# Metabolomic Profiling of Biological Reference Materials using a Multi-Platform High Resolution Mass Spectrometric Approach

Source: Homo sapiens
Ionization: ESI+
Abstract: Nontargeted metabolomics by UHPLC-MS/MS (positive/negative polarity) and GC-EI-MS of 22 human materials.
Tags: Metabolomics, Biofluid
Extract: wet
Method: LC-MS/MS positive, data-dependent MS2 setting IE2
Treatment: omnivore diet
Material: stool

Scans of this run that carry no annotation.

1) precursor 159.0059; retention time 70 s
-----
55.9346	37%
72.9370	6%
78.9969	5%
88.9683	6%
90.9475	10%
97.0075	26%
106.9917	32%
107.9952	7%
116.9659	7%
125.0023	100%
125.9609	8%
126.0057	24%
128.9505	37%
131.0188	5%
131.1177	32%
135.9453	19%
146.9610	29%
153.9558	16%
-----

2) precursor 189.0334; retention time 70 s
-----
97.0073	7%
106.9916	27%
125.0023	100%
134.9864	31%
147.0250	18%
152.9971	80%
165.0350	9%
179.0615	5%
189.0338	25%
-----

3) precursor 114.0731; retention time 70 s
-----
72.9370	100%
90.9475	65%
91.0572	14%
108.9581	16%
-----

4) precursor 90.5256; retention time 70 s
-----
56.9650	7%
62.9898	4%
65.0387	5%
72.0807	29%
72.9370	100%
73.0468	27%
79.0210	5%
81.0002	5%
-----

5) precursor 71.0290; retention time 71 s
-----
50.5159	5%
58.9980	22%
59.5213	100%
60.0216	10%
68.5264	65%
69.0267	7%
71.0290	78%
-----

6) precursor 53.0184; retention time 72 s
-----
51.0232	100%
-----

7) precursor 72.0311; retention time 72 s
-----
51.5147	4%
55.0545	16%
57.0575	5%
58.9980	6%
59.5213	14%
59.9987	14%
60.0216	60%
60.5200	100%
60.9954	22%
68.5264	6%
69.0268	27%
69.5251	50%
72.0278	70%
-----

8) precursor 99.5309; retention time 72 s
-----
58.9979	79%
77.0082	39%
82.0136	100%
95.0187	8%
-----

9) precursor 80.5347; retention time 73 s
-----
53.0388	11%
58.9610	5%
58.9980	14%
60.0215	13%
60.9579	23%
60.9955	6%
69.0239	5%
69.0269	5%
71.0291	100%
72.0278	28%
77.0082	10%
-----

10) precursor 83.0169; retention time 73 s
-----
58.9979	8%
59.9987	10%
60.0218	6%
69.0269	5%
71.0291	100%
72.0277	13%
78.0090	4%
80.0342	57%
81.0329	11%
-----

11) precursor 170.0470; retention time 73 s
-----
68.9822	6%
86.9926	40%
100.0242	11%
105.0032	100%
110.0089	8%
119.0301	10%
123.0137	27%
128.0191	65%
129.0208	20%
137.0404	7%
146.0296	15%
147.0234	24%
147.0500	25%
165.0358	12%
165.0605	13%
-----

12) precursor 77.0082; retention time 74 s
-----
56.9650	67%
58.9980	99%
61.0398	6%
68.0075	5%
77.0083	100%
-----

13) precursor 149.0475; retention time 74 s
-----
84.9595	10%
88.9901	21%
103.0168	5%
103.0245	5%
105.0029	4%
107.0007	100%
121.0275	71%
125.0112	34%
125.9605	4%
131.0115	5%
131.0196	25%
131.0548	5%
139.0381	63%
149.0475	8%
-----

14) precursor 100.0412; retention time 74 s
-----
58.9979	82%
77.0082	36%
82.0136	100%
95.0188	6%
-----

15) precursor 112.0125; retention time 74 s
-----
70.9796	34%
84.0112	16%
88.9901	65%
102.0218	63%
107.0007	100%
-----

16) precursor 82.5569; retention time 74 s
-----
58.9980	29%
59.9987	8%
60.0217	6%
69.0270	5%
71.0290	100%
77.0082	11%
80.0343	53%
-----

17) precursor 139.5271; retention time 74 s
-----
56.9650	7%
57.9350	14%
70.9418	8%
84.9595	26%
94.0649	7%
97.0075	9%
102.9701	8%
111.9681	11%
116.9720	100%
117.0394	27%
121.0282	14%
129.9787	7%
134.9977	4%
135.0499	22%
-----

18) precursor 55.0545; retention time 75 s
-----
53.0025	16%
53.0389	37%
55.0545	100%
-----

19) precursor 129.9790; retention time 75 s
-----
70.9796	30%
84.0112	29%
88.9901	57%
97.0075	10%
102.0217	100%
107.0007	84%
112.0060	13%
120.0321	43%
125.0111	17%
-----

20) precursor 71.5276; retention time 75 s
-----
50.5159	5%
58.9980	20%
59.5213	100%
60.0216	17%
60.5201	22%
68.5264	62%
69.0269	11%
69.5252	14%
71.5297	12%
-----

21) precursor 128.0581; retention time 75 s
-----
68.9821	34%
82.0136	32%
86.9926	62%
100.0242	100%
105.0031	85%
110.0085	15%
118.0347	38%
123.0136	15%
-----

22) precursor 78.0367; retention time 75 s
-----
56.0496	18%
56.9650	65%
58.9979	15%
59.0494	17%
59.5214	7%
59.9611	4%
59.9988	100%
60.9578	11%
76.0174	30%
-----

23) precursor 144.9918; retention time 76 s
-----
56.9650	5%
59.9407	7%
68.9820	5%
84.9595	50%
86.9924	11%
99.0287	6%
99.0438	7%
102.9701	12%
105.0031	33%
115.9538	5%
116.9970	7%
117.0394	100%
120.9805	4%
122.0190	8%
123.0137	10%
127.0235	6%
133.9643	6%
135.0076	10%
135.0500	84%
-----

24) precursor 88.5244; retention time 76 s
-----
56.9650	33%
60.9578	100%
69.9828	28%
70.0651	4%
70.9796	60%
72.0807	10%
75.9447	24%
77.0125	4%
86.0178	4%
-----

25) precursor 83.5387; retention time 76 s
-----
58.9979	7%
59.9988	29%
60.0216	29%
60.9955	77%
69.0267	17%
71.0290	13%
72.0278	100%
78.0089	10%
79.0059	28%
80.0344	4%
81.0330	51%
-----

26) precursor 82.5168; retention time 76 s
-----
58.9980	38%
59.9989	6%
60.0217	6%
69.0270	4%
71.0291	100%
77.0083	14%
80.0343	59%
-----

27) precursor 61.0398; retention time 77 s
-----
56.9650	23%
61.0398	100%
-----

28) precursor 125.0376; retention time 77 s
-----
60.9955	8%
70.9797	8%
79.0058	6%
84.0112	13%
84.9596	7%
88.9525	8%
88.9901	30%
97.0075	32%
102.0218	100%
105.0031	5%
107.0007	94%
120.0322	53%
-----

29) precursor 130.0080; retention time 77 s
-----
70.9797	31%
84.0112	30%
88.9901	58%
97.0074	7%
100.0241	4%
102.0218	100%
107.0007	86%
112.0060	15%
120.0322	41%
125.0112	17%
-----

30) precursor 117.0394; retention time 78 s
-----
56.9650	66%
57.9350	64%
59.9304	5%
70.9796	5%
75.9252	5%
75.9353	17%
75.9449	4%
77.0081	4%
88.9901	13%
93.9458	12%
93.9559	3%
97.0073	4%
98.9610	4%
98.9751	4%
99.0285	5%
100.0243	3%
105.0032	3%
107.0007	36%
111.9563	7%
115.0065	3%
117.0394	100%
-----

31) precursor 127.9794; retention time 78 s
-----
68.9821	36%
82.0137	33%
86.9926	62%
100.0242	100%
105.0032	82%
110.0085	15%
118.0347	37%
123.0136	14%
-----

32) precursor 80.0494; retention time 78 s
-----
56.9650	19%
58.9610	4%
58.9980	14%
62.0238	5%
69.0239	4%
71.0291	100%
77.0083	8%
80.0495	21%
-----

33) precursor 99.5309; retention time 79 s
-----
58.9980	70%
77.0082	32%
82.0136	100%
95.0188	5%
-----

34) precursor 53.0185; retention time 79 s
-----
51.0232	100%
-----

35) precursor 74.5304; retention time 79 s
-----
56.9650	100%
58.0653	8%
59.5213	7%
60.0216	16%
60.5201	25%
69.0267	9%
69.5251	17%
71.5296	13%
72.0278	18%
-----

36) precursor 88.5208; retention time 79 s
-----
56.9650	45%
60.9578	92%
69.9827	36%
70.9797	100%
72.0808	11%
75.9448	23%
86.0178	5%
-----

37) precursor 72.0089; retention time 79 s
-----
51.0164	5%
51.5148	7%
55.0545	6%
58.9980	5%
59.5213	15%
59.9987	16%
60.0216	67%
60.5200	100%
60.9955	25%
68.5264	10%
69.0268	44%
69.5252	70%
-----

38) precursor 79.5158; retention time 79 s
-----
56.9650	100%
58.5048	6%
59.5213	9%
67.5100	30%
68.5264	6%
71.0291	26%
76.5150	27%
-----

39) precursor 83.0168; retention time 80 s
-----
58.9980	8%
59.9988	13%
60.0215	5%
69.0267	7%
71.0291	100%
72.0278	29%
77.0081	6%
78.0089	5%
80.0343	64%
81.0330	12%
-----

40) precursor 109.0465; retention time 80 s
-----
67.0543	10%
68.9820	11%
81.0333	5%
82.0137	9%
86.9925	32%
88.9900	4%
90.9943	5%
97.0074	6%
100.0241	44%
105.0031	100%
107.0007	14%
-----

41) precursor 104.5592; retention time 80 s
-----
68.9821	48%
86.9926	100%
-----

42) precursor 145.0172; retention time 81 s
-----
56.9650	4%
59.9406	6%
68.9821	4%
84.9595	42%
86.9925	13%
99.0287	5%
99.0439	6%
102.9701	9%
105.0031	31%
115.9539	5%
116.9969	5%
117.0394	100%
122.0190	6%
123.0136	9%
127.0235	7%
133.9645	5%
135.0076	6%
135.0500	83%
-----

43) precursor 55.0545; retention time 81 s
-----
51.0233	2%
53.0025	17%
53.0389	38%
55.0545	100%
-----

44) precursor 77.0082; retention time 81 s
-----
56.9650	71%
58.9980	92%
61.0398	6%
68.0075	4%
77.0082	100%
-----

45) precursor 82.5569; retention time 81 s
-----
58.9980	44%
59.9988	13%
60.0221	5%
62.0238	4%
69.0267	5%
71.0291	100%
77.0083	20%
80.0343	66%
-----

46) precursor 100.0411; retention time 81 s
-----
58.9980	72%
77.0082	30%
82.0136	100%
95.0187	6%
-----

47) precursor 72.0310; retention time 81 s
-----
51.5148	7%
55.0546	6%
58.9979	5%
59.5213	14%
59.9988	12%
60.0216	55%
60.5201	100%
60.9955	21%
68.5264	9%
69.0268	39%
69.5252	67%
72.0278	67%
-----

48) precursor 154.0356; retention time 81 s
-----
100.0240	7%
102.0219	11%
103.0253	5%
107.0006	8%
109.8454	4%
109.9583	21%
113.0083	11%
118.0347	4%
120.0320	7%
130.0168	22%
131.0191	100%
135.9997	10%
137.0706	5%
148.0271	9%
149.0296	41%
154.0346	60%
-----

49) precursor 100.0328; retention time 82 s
-----
58.9979	76%
77.0082	35%
82.0136	100%
95.0187	6%
-----

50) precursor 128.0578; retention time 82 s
-----
68.9821	37%
82.0136	35%
86.9925	62%
100.0241	100%
105.0031	80%
110.0084	15%
118.0346	39%
123.0136	13%
-----

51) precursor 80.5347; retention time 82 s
-----
53.0026	4%
53.0389	9%
58.9980	14%
59.9987	5%
60.0216	14%
60.9578	29%
69.0269	7%
71.0290	100%
72.0277	36%
77.0082	11%
78.9970	4%
79.0058	5%
-----
